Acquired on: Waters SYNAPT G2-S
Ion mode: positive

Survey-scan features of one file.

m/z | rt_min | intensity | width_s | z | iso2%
967.625 | 14.37 | 2.0e3 | 23 | - | -
777.578 | 14.37 | 1.9e3 | 18 | - | -
759.518 | 14.37 | 1.7e3 | 26 | - | -
859.567 | 14.37 | 1.7e3 | 16 | - | -
867.574 | 14.37 | 1.4e3 | 16 | - | -
831.541 | 14.37 | 1.2e3 | 12 | - | -
993.643 | 14.37 | 9.9e2 | 14 | - | -
773.564 | 14.37 | 9.7e2 | 19 | - | -
799.568 | 14.40 | 1.2e4 | 59 | 1 | -
955.681 | 14.40 | 1.1e4 | 46 | 1 | -
789.583 | 14.40 | 4.5e3 | 30 | - | -
969.641 | 14.40 | 4.2e3 | 38 | 1 | -
975.687 | 14.40 | 3.2e3 | 32 | - | -
845.556 | 14.40 | 2.5e3 | 12 | - | -
785.553 | 14.40 | 2.5e3 | 18 | - | -
987.653 | 14.40 | 2.2e3 | 26 | - | -
999.695 | 14.40 | 2.2e3 | 24 | - | -
717.541 | 14.40 | 2.2e3 | 20 | - | -
649.480 | 14.40 | 1.7e3 | 43 | - | -
843.593 | 14.40 | 1.7e3 | 14 | - | -
841.560 | 14.44 | 1.0e4 | 29 | 1 | -
1099.659 | 14.44 | 4.9e3 | 18 | - | -
791.599 | 14.44 | 3.5e3 | 95 | - | -
825.582 | 14.44 | 3.5e3 | 32 | - | -
633.470 | 14.44 | 2.7e3 | 16 | - | -
983.711 | 14.44 | 2.6e3 | 9 | - | -
839.598 | 14.44 | 2.3e3 | 18 | - | -
939.687 | 14.44 | 2.3e3 | 69 | - | -
943.630 | 14.44 | 1.9e3 | 18 | - | -
953.372 | 14.48 | 2.4e4 | 15 | - | -
893.975 | 14.48 | 1.8e4 | 20 | - | -
1021.614 | 14.48 | 1.7e4 | 13 | - | -
953.439 | 14.48 | 1.7e4 | 18 | - | -
1021.469 | 14.48 | 1.7e4 | 15 | - | -
1021.398 | 14.48 | 1.6e4 | 13 | - | -
1099.966 | 14.48 | 1.6e4 | 11 | - | -
1021.541 | 14.48 | 1.6e4 | 20 | - | -
953.305 | 14.48 | 1.5e4 | 13 | 3 | -
953.706 | 14.48 | 1.5e4 | 18 | - | -
1021.328 | 14.48 | 1.4e4 | 18 | - | -
